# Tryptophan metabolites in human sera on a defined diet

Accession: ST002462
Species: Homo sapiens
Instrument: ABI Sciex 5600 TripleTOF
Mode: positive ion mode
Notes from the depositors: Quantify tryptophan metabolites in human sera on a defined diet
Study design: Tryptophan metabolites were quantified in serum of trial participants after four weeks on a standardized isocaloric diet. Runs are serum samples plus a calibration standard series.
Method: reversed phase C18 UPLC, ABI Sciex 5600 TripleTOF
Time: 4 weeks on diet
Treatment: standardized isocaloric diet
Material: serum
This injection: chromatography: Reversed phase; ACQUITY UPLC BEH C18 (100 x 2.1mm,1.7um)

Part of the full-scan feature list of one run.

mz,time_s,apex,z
397.800,897,1.6e2,-
239.113,897,1.5e2,-
221.175,897,1.4e2,-
414.822,897,1.2e2,-
130.061,897,1.0e2,-
418.799,897,1.0e2,-
151.124,897,9.7e1,-
489.371,897,9.2e1,-
188.073,897,9.1e1,-
99.977,897,7.6e1,-
115.973,897,7.2e1,-
350.269,899,5.9e2,-
125.106,899,4.7e2,-
375.364,899,4.4e2,1
163.127,899,4.2e2,-
107.094,899,3.1e2,-
479.891,899,2.1e2,-
91.061,899,1.8e2,-
98.969,899,1.7e2,-
153.141,899,1.6e2,-
81.075,899,1.4e2,-
468.899,899,9.0e1,-
463.396,902,2.5e2,-
405.380,902,1.5e2,-
465.409,902,7.3e1,-
343.324,904,2.1e2,-
419.797,904,1.9e2,-
470.685,904,1.7e2,3
336.315,904,1.6e2,-
485.697,904,1.5e2,-
471.879,904,1.4e2,-
378.366,904,8.4e1,-
299.292,904,7.8e1,-
235.194,904,7.1e1,-
402.331,906,1.7e2,-
298.306,906,1.1e2,-
367.334,909,1.1e2,-
420.797,909,1.0e2,-
69.998,909,9.0e1,-
460.354,911,3.6e2,2
441.342,911,3.5e2,-
451.358,911,1.5e2,-
458.377,911,1.4e2,-
473.401,911,1.3e2,-
457.875,911,1.0e2,-
173.169,911,5.0e1,-
171.118,913,4.3e2,-
343.285,913,3.6e2,-
125.106,913,3.5e2,-
257.201,913,2.4e2,-
174.650,913,2.1e2,-
449.363,913,1.8e2,-
54.035,913,9.3e1,-
237.245,915,4.1e2,-
312.289,915,3.3e2,-
383.325,915,2.7e2,-
334.314,915,2.0e2,-
219.232,915,1.9e2,-
430.429,915,1.5e2,-
499.387,915,1.1e2,-
321.275,918,4.6e2,-
229.166,918,1.7e2,-
240.257,918,1.7e2,-
394.310,918,1.6e2,-
405.422,918,1.3e2,-
383.864,918,1.2e2,-
313.272,918,1.0e2,-
282.282,918,9.3e1,-
268.292,918,6.9e1,-
368.349,918,6.6e1,-
425.837,918,5.5e1,-
399.389,920,1.9e2,-
445.378,920,1.1e2,-
445.416,920,1.1e2,-
469.387,920,6.4e1,-
473.418,922,3.3e2,-
331.299,922,2.9e2,-
491.428,922,2.7e2,-
438.338,922,2.2e2,-
226.240,922,1.6e2,-
270.305,922,9.4e1,-
117.079,922,8.2e1,-
257.274,922,7.3e1,-
315.290,925,4.4e2,2
223.193,925,1.2e2,-
497.395,925,1.0e2,-
341.341,927,1.9e2,-
435.321,932,3.5e2,1
277.244,932,2.4e2,-
395.319,932,1.6e2,-
380.291,932,1.5e2,-
488.353,932,1.1e2,-
433.384,932,1.1e2,-
257.202,934,1.4e2,-
403.825,934,7.4e1,-
221.140,934,7.0e1,-
398.888,936,6.2e2,-
327.262,936,5.7e2,-
411.815,936,4.9e2,-
167.158,936,4.7e2,-
